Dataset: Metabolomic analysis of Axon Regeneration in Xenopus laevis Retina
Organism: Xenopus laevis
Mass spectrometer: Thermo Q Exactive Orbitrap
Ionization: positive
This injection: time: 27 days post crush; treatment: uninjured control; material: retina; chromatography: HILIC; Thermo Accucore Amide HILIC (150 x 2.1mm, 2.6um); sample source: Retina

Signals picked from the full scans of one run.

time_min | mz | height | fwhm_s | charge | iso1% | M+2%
2.58 | 620.4346 | 1.3e6 | 5 | 1 | 27 | -
2.58 | 125.1071 | 1.3e6 | 4 | 1 | 8 | -
2.58 | 87.0920 | 1.1e6 | 4 | - | - | -
2.58 | 326.3768 | 1.1e6 | 4 | 1 | 18 | -
2.58 | 340.3924 | 1.1e6 | 5 | 1 | 25 | -
2.58 | 228.2678 | 1.0e6 | 4 | 1 | 11 | -
2.58 | 532.3824 | 1.0e6 | 8 | 1 | 26 | -
2.58 | 318.2779 | 9.9e5 | 4 | 1 | 15 | -
2.58 | 349.1819 | 9.5e5 | 4 | - | - | -
2.58 | 321.1297 | 9.1e5 | 4 | - | - | -
2.58 | 388.3922 | 8.6e5 | 5 | 1 | 27 | -
2.58 | 610.3694 | 8.6e5 | 5 | 1 | 37 | 24
2.58 | 270.2781 | 8.6e5 | 4 | - | - | -
2.58 | 144.9817 | 8.4e5 | 4 | - | - | -
2.58 | 331.2077 | 8.3e5 | 4 | - | - | -
2.58 | 566.3433 | 7.8e5 | 8 | 1 | 31 | -
2.58 | 95.0606 | 7.7e5 | 4 | - | - | -
2.58 | 520.3309 | 7.6e5 | 10 | - | - | -
2.58 | 139.1225 | 7.2e5 | 4 | - | - | -
2.58 | 393.2078 | 7.2e5 | 4 | - | - | -
2.58 | 296.2936 | 7.1e5 | 4 | 1 | 22 | -
2.58 | 118.1225 | 7.0e5 | 4 | - | - | -
2.58 | 654.3955 | 7.0e5 | 8 | 1 | 32 | -
2.58 | 348.3247 | 7.0e5 | 4 | 1 | 26 | -
2.58 | 132.1016 | 6.9e5 | 4 | - | - | -
2.58 | 641.3637 | 6.8e5 | 4 | 1 | 32 | -
2.58 | 664.4606 | 6.8e5 | 9 | 1 | 36 | -
2.58 | 371.0908 | 6.7e5 | 4 | 1 | 21 | -
2.58 | 488.3561 | 6.6e5 | 8 | 1 | 42 | -
2.58 | 537.3378 | 6.4e5 | 4 | 1 | 16 | -
2.58 | 365.1558 | 6.4e5 | 4 | - | - | -
2.58 | 330.3142 | 6.4e5 | 4 | 1 | 27 | 16
2.58 | 409.1818 | 6.3e5 | 4 | - | - | -
2.58 | 312.2884 | 6.3e5 | 4 | 1 | 28 | -
2.58 | 277.1039 | 6.3e5 | 4 | - | - | -
2.58 | 212.1485 | 6.1e5 | 4 | - | - | -
2.58 | 597.3375 | 6.0e5 | 4 | 1 | 14 | -
2.58 | 587.2725 | 6.0e5 | 4 | 1 | 24 | 28
2.58 | 437.2340 | 6.0e5 | 5 | - | - | -
2.58 | 366.2907 | 5.9e5 | 4 | 1 | 34 | 26
2.58 | 553.3114 | 5.6e5 | 4 | 1 | 15 | -
2.58 | 116.1069 | 5.6e5 | 3 | - | - | -
2.58 | 314.3041 | 5.5e5 | 5 | - | - | -
2.58 | 453.2079 | 5.2e5 | 4 | - | - | -
2.58 | 522.3175 | 5.1e5 | 5 | 1 | 26 | -
2.58 | 564.3569 | 5.1e5 | 12 | - | - | -
2.58 | 631.2988 | 5.1e5 | 4 | - | - | -
2.58 | 242.2833 | 5.0e5 | 4 | 1 | 17 | -
2.58 | 302.2832 | 4.9e5 | 4 | - | - | -
2.58 | 387.0855 | 4.9e5 | 4 | 1 | 32 | -
2.58 | 719.3504 | 4.9e5 | 6 | - | - | -
2.58 | 121.0161 | 4.9e5 | 5 | - | - | -
2.58 | 493.3116 | 4.7e5 | 4 | 1 | 32 | -
2.58 | 497.2340 | 4.6e5 | 4 | - | - | -
2.58 | 338.2595 | 4.6e5 | 4 | - | - | -
2.58 | 685.3900 | 4.4e5 | 4 | 1 | 39 | -
2.58 | 71.0820 | 4.2e5 | 4 | - | - | -
2.58 | 359.2211 | 4.2e5 | 4 | - | - | -
2.58 | 444.3302 | 4.2e5 | 4 | - | - | -
2.58 | 527.2725 | 4.1e5 | 4 | - | - | -
2.58 | 115.1229 | 4.1e5 | 4 | - | - | -
2.58 | 389.2558 | 4.1e5 | 4 | - | - | -
2.58 | 313.1973 | 3.9e5 | 3 | - | - | -
2.58 | 251.1843 | 3.9e5 | 4 | - | - | -
2.58 | 285.3270 | 3.9e5 | 4 | - | - | -
2.58 | 155.1440 | 3.8e5 | 4 | - | - | -
2.58 | 146.9799 | 3.7e5 | 4 | - | - | -
2.58 | 270.3144 | 3.7e5 | 4 | - | - | -
2.58 | 483.2465 | 3.6e5 | 4 | - | - | -
2.58 | 495.0885 | 3.6e5 | 4 | 1 | 31 | -
2.58 | 478.2912 | 3.6e5 | 3 | - | - | -
2.58 | 153.1381 | 3.5e5 | 4 | - | - | -
2.58 | 675.3244 | 3.5e5 | 4 | - | - | -
2.58 | 763.3763 | 3.3e5 | 6 | - | - | -
2.58 | 285.2890 | 3.3e5 | 5 | - | - | -
2.58 | 511.0837 | 3.3e5 | 4 | - | - | -
2.58 | 509.2857 | 3.2e5 | 4 | - | - | -
2.58 | 543.2462 | 3.2e5 | 5 | - | - | -
2.58 | 121.9742 | 3.2e5 | 3 | - | - | -
2.58 | 541.2600 | 3.1e5 | 4 | - | - | -
2.58 | 239.1480 | 3.0e5 | 4 | - | - | -
2.58 | 676.3282 | 3.0e5 | 7 | - | - | -
2.58 | 342.3354 | 3.0e5 | 4 | - | - | -
2.58 | 752.5121 | 2.9e5 | 4 | - | - | -
2.58 | 449.2854 | 2.9e5 | 5 | - | - | -
2.58 | 742.4474 | 2.8e5 | 8 | 1 | 36 | -
2.58 | 405.0517 | 2.8e5 | 5 | - | - | -
2.58 | 443.3324 | 2.8e5 | 4 | - | - | -
2.58 | 303.1404 | 2.7e5 | 4 | - | - | -
2.58 | 585.2861 | 2.7e5 | 6 | - | - | -
2.58 | 376.3559 | 2.7e5 | 4 | - | - | -
2.58 | 114.1276 | 2.6e5 | 4 | - | - | -
2.58 | 158.1535 | 2.6e5 | 4 | - | - | -
2.58 | 526.4293 | 2.6e5 | 4 | - | - | -
2.61 | 137.0454 | 3.0e6 | 5 | 1 | 5 | -
2.61 | 182.1031 | 6.2e5 | 4 | - | - | -
2.61 | 178.0718 | 3.7e5 | 3 | - | - | -
2.77 | 360.3610 | 2.9e6 | 4 | 1 | 26 | 3
2.77 | 137.0454 | 2.6e6 | 4 | 1 | 6 | -
2.77 | 256.2989 | 2.5e6 | 4 | 1 | 18 | 2
2.77 | 316.2107 | 2.1e6 | 4 | 1 | 17 | -
2.77 | 337.2393 | 2.0e6 | 4 | 1 | 11 | -
2.77 | 298.3093 | 2.0e6 | 4 | 1 | 18 | 2
2.77 | 74.0969 | 1.7e6 | 4 | 1 | 4 | -
2.77 | 279.0923 | 1.6e6 | 4 | 1 | 19 | -
2.77 | 182.1031 | 1.1e6 | 4 | 1 | 7 | -
2.77 | 346.3091 | 1.1e6 | 4 | 1 | 20 | -
2.77 | 113.1073 | 9.3e5 | 4 | 1 | 7 | -
2.77 | 300.3250 | 8.2e5 | 4 | 1 | 19 | -
2.77 | 368.4237 | 6.5e5 | 4 | 1 | 26 | -
2.77 | 318.2910 | 6.2e5 | 4 | 1 | 24 | 30
2.77 | 146.1171 | 5.3e5 | 4 | 1 | 8 | -
2.77 | 344.2266 | 5.2e5 | 4 | 1 | 16 | -
2.77 | 272.2574 | 5.0e5 | 4 | 1 | 14 | -
2.77 | 233.2004 | 4.9e5 | 4 | 1 | 17 | -
2.77 | 263.0879 | 4.7e5 | 4 | - | - | -
2.77 | 352.1811 | 4.5e5 | 4 | 1 | 20 | -
2.77 | 388.2525 | 4.5e5 | 4 | 1 | 17 | -
2.77 | 312.3613 | 4.4e5 | 4 | 1 | 21 | -
2.77 | 348.3248 | 4.4e5 | 4 | 1 | 22 | -
2.77 | 282.3145 | 4.2e5 | 4 | 1 | 19 | 11
2.77 | 300.2006 | 4.0e5 | 4 | 1 | 13 | -
2.77 | 205.0788 | 3.9e5 | 4 | - | - | -
2.77 | 167.1538 | 3.6e5 | 4 | - | - | -
2.77 | 324.1500 | 3.5e5 | 4 | 1 | 21 | -
2.77 | 432.2788 | 3.5e5 | 4 | 1 | 19 | -
2.77 | 228.2679 | 3.3e5 | 4 | 1 | 13 | -
2.77 | 178.0718 | 3.0e5 | 4 | 1 | 9 | -
2.77 | 532.3824 | 3.0e5 | 4 | 1 | 20 | -
2.77 | 154.0719 | 2.9e5 | 4 | - | - | -
2.77 | 340.3925 | 2.9e5 | 4 | 1 | 34 | -
2.77 | 125.1071 | 2.8e5 | 4 | 1 | 12 | -
2.77 | 318.2780 | 2.7e5 | 4 | 1 | 20 | -
2.77 | 326.3769 | 2.6e5 | 4 | 1 | 23 | -
2.79 | 104.1071 | 2.5e6 | 5 | 1 | 6 | -
2.79 | 86.0968 | 1.5e6 | 4 | 1 | 5 | -
2.79 | 105.0424 | 1.3e6 | 4 | - | - | -
2.79 | 83.0608 | 7.8e5 | 5 | 1 | 5 | -
2.79 | 102.0915 | 6.3e5 | 4 | 1 | 4 | -
2.79 | 79.9901 | 3.2e5 | 4 | - | - | -
2.79 | 88.1124 | 2.9e5 | 4 | - | - | -
2.91 | 279.0922 | 3.0e6 | 3 | 1 | 18 | -
2.91 | 182.1030 | 2.7e6 | 3 | 1 | 8 | -
2.91 | 316.2106 | 2.6e6 | 3 | 1 | 19 | -
2.91 | 337.2391 | 2.2e6 | 3 | 1 | 9 | -
2.91 | 300.3248 | 2.2e6 | 3 | 1 | 22 | -
2.91 | 346.3090 | 2.1e6 | 3 | 1 | 23 | -
2.91 | 318.2909 | 1.5e6 | 3 | 1 | 21 | 35
2.91 | 233.2003 | 1.4e6 | 3 | 1 | 16 | -
2.91 | 263.0878 | 1.4e6 | 3 | 1 | 15 | -
2.91 | 167.1537 | 1.2e6 | 3 | 1 | 9 | -
2.91 | 368.4236 | 1.2e6 | 3 | 1 | 28 | -
2.91 | 353.1438 | 1.2e6 | 3 | 1 | 30 | -
2.91 | 348.3246 | 9.2e5 | 3 | 1 | 24 | -
2.91 | 178.0717 | 8.6e5 | 3 | - | - | -
2.91 | 344.2265 | 8.4e5 | 3 | 1 | 18 | -
2.91 | 388.2524 | 8.0e5 | 3 | 1 | 19 | -
2.91 | 312.3611 | 7.8e5 | 3 | - | - | -
2.91 | 326.3768 | 7.3e5 | 3 | 1 | 21 | -
2.91 | 432.2786 | 7.2e5 | 3 | 1 | 18 | -
2.91 | 288.2884 | 7.0e5 | 3 | 1 | 18 | -
2.91 | 300.2005 | 6.9e5 | 3 | 1 | 14 | -
2.91 | 272.2573 | 6.6e5 | 3 | - | - | -
2.91 | 159.0272 | 6.6e5 | 4 | - | - | -
2.91 | 125.1071 | 6.4e5 | 3 | - | - | -
2.91 | 318.2779 | 6.3e5 | 3 | 1 | 21 | -
2.91 | 314.3040 | 6.3e5 | 3 | 1 | 11 | -
2.91 | 388.2401 | 6.2e5 | 3 | 1 | 25 | -
2.91 | 352.1809 | 6.2e5 | 3 | 1 | 23 | -
2.91 | 205.0787 | 6.1e5 | 3 | - | - | -
2.91 | 324.1498 | 5.6e5 | 3 | 1 | 23 | -
2.91 | 340.3924 | 5.6e5 | 3 | 1 | 24 | -
2.91 | 277.1130 | 5.5e5 | 3 | 1 | 23 | -
2.91 | 374.3402 | 5.5e5 | 3 | 1 | 32 | -
2.91 | 141.1381 | 5.4e5 | 3 | - | - | -
2.91 | 476.3047 | 5.2e5 | 3 | 1 | 22 | -
2.91 | 273.1661 | 5.1e5 | 3 | - | - | -
2.91 | 242.2832 | 4.8e5 | 3 | 1 | 16 | -
2.91 | 620.4343 | 4.6e5 | 3 | 1 | 33 | -
2.91 | 271.2733 | 4.5e5 | 3 | 1 | 13 | -
2.91 | 138.0487 | 4.4e5 | 4 | - | - | -
2.91 | 312.2883 | 4.1e5 | 3 | 1 | 19 | -
2.91 | 366.2907 | 3.9e5 | 3 | 1 | 22 | 29
2.91 | 299.3046 | 3.8e5 | 3 | 1 | 24 | -
2.91 | 285.2889 | 3.8e5 | 3 | 1 | 22 | -
2.91 | 296.2936 | 3.6e5 | 3 | - | - | -
2.91 | 200.0536 | 3.5e5 | 3 | - | - | -
2.91 | 664.4605 | 3.4e5 | 3 | 1 | 35 | -
2.91 | 139.1225 | 3.4e5 | 3 | - | - | -
2.91 | 270.2781 | 3.4e5 | 3 | - | - | -
2.91 | 349.1818 | 3.3e5 | 3 | - | - | -
2.91 | 520.3307 | 3.3e5 | 3 | 1 | 25 | -
2.91 | 371.0907 | 3.3e5 | 3 | - | - | -
2.91 | 195.1485 | 3.3e5 | 3 | - | - | -
2.91 | 132.0028 | 3.1e5 | 4 | - | - | -
2.91 | 338.2594 | 3.1e5 | 3 | 1 | 27 | 31
2.91 | 282.1900 | 2.9e5 | 3 | - | - | -
2.91 | 330.1984 | 2.8e5 | 3 | - | - | -
2.91 | 393.2077 | 2.6e5 | 3 | - | - | -
2.93 | 113.1073 | 2.9e6 | 3 | 1 | 7 | -
2.93 | 88.1124 | 2.5e6 | 3 | - | - | -
2.93 | 79.9901 | 2.2e6 | 3 | - | - | -
2.93 | 146.1171 | 1.8e6 | 3 | 1 | 9 | -
2.93 | 282.3144 | 1.4e6 | 3 | 1 | 19 | 29
2.93 | 154.0718 | 1.2e6 | 3 | - | - | -
2.93 | 100.1122 | 7.5e5 | 3 | - | - | -
2.93 | 228.2677 | 7.1e5 | 3 | 1 | 17 | -
2.93 | 337.1450 | 6.2e5 | 3 | 1 | 19 | -
2.93 | 217.1039 | 5.7e5 | 3 | - | - | -
2.93 | 313.3200 | 5.0e5 | 3 | 1 | 18 | -
2.93 | 95.0606 | 5.0e5 | 3 | - | - | -
2.93 | 261.1298 | 5.0e5 | 3 | - | - | -
2.93 | 305.1558 | 4.9e5 | 3 | - | - | -
2.93 | 81.0451 | 4.9e5 | 3 | - | - | -
2.93 | 576.4083 | 4.9e5 | 3 | 1 | 30 | -
2.93 | 175.0011 | 4.4e5 | 4 | - | - | -
2.93 | 532.3823 | 4.2e5 | 3 | 1 | 30 | -
2.93 | 118.0861 | 3.9e5 | 3 | - | - | -
2.93 | 123.0789 | 3.9e5 | 3 | - | - | -
2.93 | 69.0452 | 3.8e5 | 3 | - | - | -
2.93 | 270.3143 | 3.5e5 | 3 | - | - | -
2.93 | 286.3092 | 3.3e5 | 3 | - | - | -
2.93 | 87.0920 | 3.2e5 | 3 | - | - | -
2.93 | 285.3269 | 3.0e5 | 4 | - | - | -
2.93 | 212.1484 | 2.9e5 | 3 | - | - | -
2.93 | 91.0543 | 2.9e5 | 3 | - | - | -
2.93 | 180.0583 | 2.9e5 | 5 | - | - | -
2.93 | 388.3922 | 2.8e5 | 3 | - | - | -
2.93 | 488.3562 | 2.8e5 | 3 | 1 | 29 | -
2.93 | 708.4864 | 2.8e5 | 3 | 1 | 33 | -
2.93 | 111.0916 | 2.7e5 | 3 | - | - | -
3.03 | 86.0964 | 8.8e5 | 4 | - | - | -
3.07 | 340.3924 | 3.2e6 | 4 | 1 | 20 | -
3.07 | 95.0606 | 3.2e6 | 4 | - | - | -
3.07 | 139.1226 | 3.1e6 | 4 | - | - | -
3.07 | 349.1819 | 3.1e6 | 4 | - | - | -
3.07 | 388.2402 | 3.1e6 | 4 | 1 | 12 | -
3.07 | 81.0451 | 2.9e6 | 4 | - | - | -
3.07 | 371.0908 | 2.9e6 | 4 | 1 | 24 | -
3.07 | 272.2574 | 2.8e6 | 4 | 1 | 22 | -
3.07 | 330.3142 | 2.8e6 | 4 | - | - | -
3.07 | 258.2782 | 2.8e6 | 4 | 1 | 15 | -
3.07 | 69.0453 | 2.8e6 | 5 | - | - | -
3.07 | 154.0718 | 2.7e6 | 4 | - | - | -
3.07 | 91.0544 | 2.7e6 | 4 | - | - | -
3.07 | 178.0717 | 2.7e6 | 4 | - | - | -
3.07 | 182.1898 | 2.7e6 | 4 | - | - | -
3.07 | 331.2078 | 2.6e6 | 4 | - | - | -
3.07 | 338.2595 | 2.6e6 | 4 | - | - | -
3.07 | 270.3145 | 2.6e6 | 4 | 1 | 17 | -
3.07 | 409.1819 | 2.6e6 | 5 | - | - | -
3.07 | 488.3562 | 2.5e6 | 4 | 1 | 19 | -
3.07 | 87.0920 | 2.5e6 | 4 | - | - | -
3.07 | 111.0917 | 2.5e6 | 4 | - | - | -
3.07 | 133.0757 | 2.4e6 | 5 | - | - | -
3.07 | 520.3309 | 2.4e6 | 4 | - | - | -
3.07 | 212.1485 | 2.4e6 | 4 | - | - | -
3.07 | 348.2090 | 2.3e6 | 4 | - | - | -
3.07 | 132.1016 | 2.3e6 | 6 | - | - | -
3.07 | 195.1486 | 2.3e6 | 4 | - | - | -
3.07 | 124.0867 | 2.2e6 | 6 | - | - | -
3.07 | 664.4606 | 2.2e6 | 4 | 1 | 47 | -
3.07 | 393.2079 | 2.1e6 | 4 | - | - | -
3.07 | 597.3378 | 2.1e6 | 5 | 1 | 30 | -
3.07 | 452.2658 | 2.1e6 | 4 | - | - | -
3.07 | 106.0652 | 2.1e6 | 5 | - | - | -
3.07 | 75.1002 | 2.1e6 | 4 | - | - | -
3.07 | 118.1225 | 2.1e6 | 4 | - | - | -
3.07 | 365.1559 | 2.1e6 | 6 | - | - | -
3.07 | 127.1227 | 2.0e6 | 4 | - | - | -
3.07 | 316.3199 | 2.0e6 | 4 | - | - | -
3.07 | 123.0789 | 2.0e6 | 4 | - | - | -
3.07 | 708.4869 | 2.0e6 | 4 | 1 | 24 | -
3.07 | 208.1173 | 2.0e6 | 4 | - | - | -
3.07 | 144.9817 | 1.9e6 | 6 | - | - | -
3.07 | 388.3923 | 1.9e6 | 4 | - | - | -
3.07 | 362.3039 | 1.9e6 | 4 | - | - | -
3.07 | 566.3433 | 1.9e6 | 4 | 1 | 30 | 23
3.07 | 321.1297 | 1.8e6 | 5 | - | - | -
3.07 | 610.3697 | 1.8e6 | 4 | 1 | 32 | 37
3.07 | 116.1069 | 1.8e6 | 5 | - | - | -
3.07 | 537.3380 | 1.8e6 | 5 | - | - | -
3.07 | 641.3639 | 1.7e6 | 4 | - | - | -
3.07 | 230.2470 | 1.7e6 | 4 | - | - | -
3.07 | 153.1381 | 1.7e6 | 4 | - | - | -
3.07 | 302.2833 | 1.7e6 | 4 | - | - | -
3.07 | 212.1427 | 1.7e6 | 4 | - | - | -
3.07 | 155.1174 | 1.7e6 | 5 | - | - | -
3.07 | 195.1221 | 1.7e6 | 4 | - | - | -
3.07 | 497.2340 | 1.6e6 | 5 | - | - | -
3.07 | 453.2078 | 1.6e6 | 6 | - | - | -
3.07 | 493.3118 | 1.6e6 | 4 | - | - | -
3.07 | 272.2938 | 1.6e6 | 4 | - | - | -
3.07 | 553.3118 | 1.6e6 | 6 | - | - | -
3.07 | 376.3560 | 1.6e6 | 5 | - | - | -
3.07 | 277.1040 | 1.5e6 | 4 | - | - | -
3.07 | 437.2342 | 1.5e6 | 4 | - | - | -
3.07 | 599.3879 | 1.5e6 | 4 | 1 | 32 | -
3.07 | 97.0762 | 1.5e6 | 4 | - | - | -
3.07 | 119.0853 | 1.5e6 | 4 | - | - | -
3.07 | 159.0272 | 1.5e6 | 5 | - | - | -
3.07 | 342.3354 | 1.4e6 | 6 | - | - | -
3.07 | 654.3954 | 1.4e6 | 4 | - | - | -
3.07 | 71.0820 | 1.4e6 | 4 | - | - | -
3.07 | 210.1344 | 1.4e6 | 4 | - | - | -
3.07 | 564.3567 | 1.4e6 | 4 | 1 | 46 | -
3.07 | 198.0971 | 1.3e6 | 6 | - | - | -
3.07 | 481.2602 | 1.3e6 | 4 | - | - | -
3.07 | 428.3717 | 1.3e6 | 7 | - | - | -
3.07 | 685.3900 | 1.3e6 | 8 | - | - | -
3.07 | 313.1973 | 1.3e6 | 7 | - | - | -
3.07 | 215.1247 | 1.3e6 | 5 | - | - | -
3.07 | 308.2420 | 1.3e6 | 4 | - | - | -
3.07 | 402.3563 | 1.2e6 | 5 | - | - | -
3.07 | 444.3302 | 1.2e6 | 4 | - | - | -
3.07 | 698.4213 | 1.2e6 | 4 | - | - | -
3.07 | 244.2627 | 1.2e6 | 6 | - | - | -
3.07 | 449.2857 | 1.2e6 | 6 | - | - | -
3.07 | 268.2107 | 1.2e6 | 4 | - | - | -
3.07 | 200.2366 | 1.2e6 | 4 | - | - | -
3.07 | 330.1986 | 1.2e6 | 4 | - | - | -
3.07 | 527.2732 | 1.1e6 | 5 | - | - | -
3.07 | 101.1074 | 1.1e6 | 6 | - | - | -
3.07 | 387.0856 | 1.1e6 | 4 | - | - | -
3.07 | 414.3352 | 1.1e6 | 6 | - | - | -
3.07 | 495.0888 | 1.1e6 | 5 | - | - | -
3.07 | 334.2860 | 1.1e6 | 4 | - | - | -
3.07 | 522.3174 | 1.1e6 | 4 | 1 | 37 | -
3.07 | 114.1276 | 1.1e6 | 4 | - | - | -
3.07 | 226.1583 | 1.1e6 | 4 | - | - | -
3.07 | 175.0011 | 1.1e6 | 6 | - | - | -
3.07 | 581.3637 | 1.1e6 | 4 | - | - | -
3.07 | 742.4481 | 1.1e6 | 4 | - | - | -
3.07 | 251.1844 | 1.1e6 | 4 | - | - | -
3.07 | 511.0837 | 1.1e6 | 4 | - | - | -
3.07 | 405.0518 | 1.1e6 | 4 | - | - | -
3.07 | 172.1690 | 1.1e6 | 6 | - | - | -
3.07 | 608.3830 | 1.0e6 | 4 | - | - | -
3.07 | 240.1797 | 9.9e5 | 4 | - | - | -
3.07 | 328.2317 | 9.6e5 | 4 | - | - | -
3.07 | 625.3897 | 9.5e5 | 5 | - | - | -
3.07 | 213.1378 | 9.5e5 | 5 | - | - | -
3.07 | 541.2602 | 9.3e5 | 9 | - | - | -
3.07 | 239.1482 | 9.3e5 | 7 | - | - | -
3.07 | 203.1747 | 9.3e5 | 7 | - | - | -
3.07 | 564.3947 | 9.1e5 | 4 | - | - | -
3.07 | 81.9882 | 9.0e5 | 6 | - | - | -
3.07 | 173.0779 | 9.0e5 | 8 | - | - | -
3.07 | 193.1329 | 9.0e5 | 4 | - | - | -
3.07 | 479.0937 | 8.8e5 | 5 | - | - | -
3.07 | 340.3563 | 8.8e5 | 5 | - | - | -
3.07 | 276.2679 | 8.8e5 | 6 | - | - | -
3.07 | 478.2912 | 8.6e5 | 4 | - | - | -
3.07 | 391.1920 | 8.6e5 | 6 | - | - | -
3.07 | 91.0535 | 8.6e5 | 7 | - | - | -
3.07 | 132.0029 | 8.5e5 | 4 | - | - | -
3.07 | 129.1384 | 8.4e5 | 5 | - | - | -
3.07 | 158.1535 | 8.3e5 | 6 | - | - | -
3.07 | 438.3772 | 8.2e5 | 4 | - | - | -
3.07 | 115.1229 | 8.0e5 | 4 | - | - | -
3.07 | 200.0537 | 7.8e5 | 6 | - | - | -
3.07 | 272.1848 | 7.7e5 | 4 | - | - | -
3.07 | 369.3826 | 7.7e5 | 6 | - | - | -
3.07 | 482.4034 | 7.7e5 | 4 | - | - | -
3.07 | 393.2846 | 7.6e5 | 6 | - | - | -
3.07 | 331.1359 | 7.4e5 | 3 | - | - | -
3.07 | 752.5132 | 7.3e5 | 4 | - | - | -
3.07 | 652.4088 | 7.3e5 | 4 | - | - | -
3.07 | 356.2782 | 7.2e5 | 7 | - | - | -
3.07 | 569.3127 | 7.2e5 | 5 | - | - | -
3.07 | 340.2568 | 7.1e5 | 4 | - | - | -
3.07 | 202.1794 | 7.1e5 | 6 | - | - | -
3.07 | 719.3507 | 7.0e5 | 9 | - | - | -
3.07 | 244.2264 | 7.0e5 | 6 | - | - | -
3.07 | 190.1584 | 6.9e5 | 4 | - | - | -
3.07 | 241.1690 | 6.9e5 | 5 | - | - | -
3.07 | 155.1538 | 6.9e5 | 6 | - | - | -
3.07 | 374.2612 | 6.9e5 | 4 | - | - | -
3.07 | 209.2004 | 6.8e5 | 6 | - | - | -
3.07 | 169.1695 | 6.8e5 | 9 | - | - | -
3.07 | 460.2674 | 6.7e5 | 4 | - | - | -
3.07 | 378.1964 | 6.7e5 | 5 | - | - | -
3.07 | 176.1428 | 6.5e5 | 7 | - | - | -
3.07 | 134.0960 | 6.4e5 | 10 | - | - | -
3.07 | 796.5389 | 6.3e5 | 4 | - | - | -
3.07 | 421.3158 | 6.3e5 | 5 | - | - | -
3.07 | 196.1438 | 6.2e5 | 6 | - | - | -
3.07 | 753.5165 | 6.1e5 | 5 | - | - | -
3.07 | 536.3632 | 6.1e5 | 4 | - | - | -
3.07 | 615.3244 | 6.0e5 | 5 | - | - | -
3.07 | 218.1897 | 6.0e5 | 5 | - | - | -
3.07 | 195.0983 | 6.0e5 | 8 | - | - | -
3.07 | 430.3876 | 5.9e5 | 6 | - | - | -
3.07 | 328.3196 | 5.9e5 | 4 | - | - | -
3.07 | 838.5354 | 5.8e5 | 4 | - | - | -
3.07 | 512.4137 | 5.8e5 | 5 | - | - | -
3.07 | 236.1500 | 5.6e5 | 6 | - | - | -
3.07 | 629.3126 | 5.5e5 | 9 | - | - | -
3.07 | 836.5197 | 5.5e5 | 4 | - | - | -
3.07 | 220.2053 | 5.5e5 | 6 | - | - | -
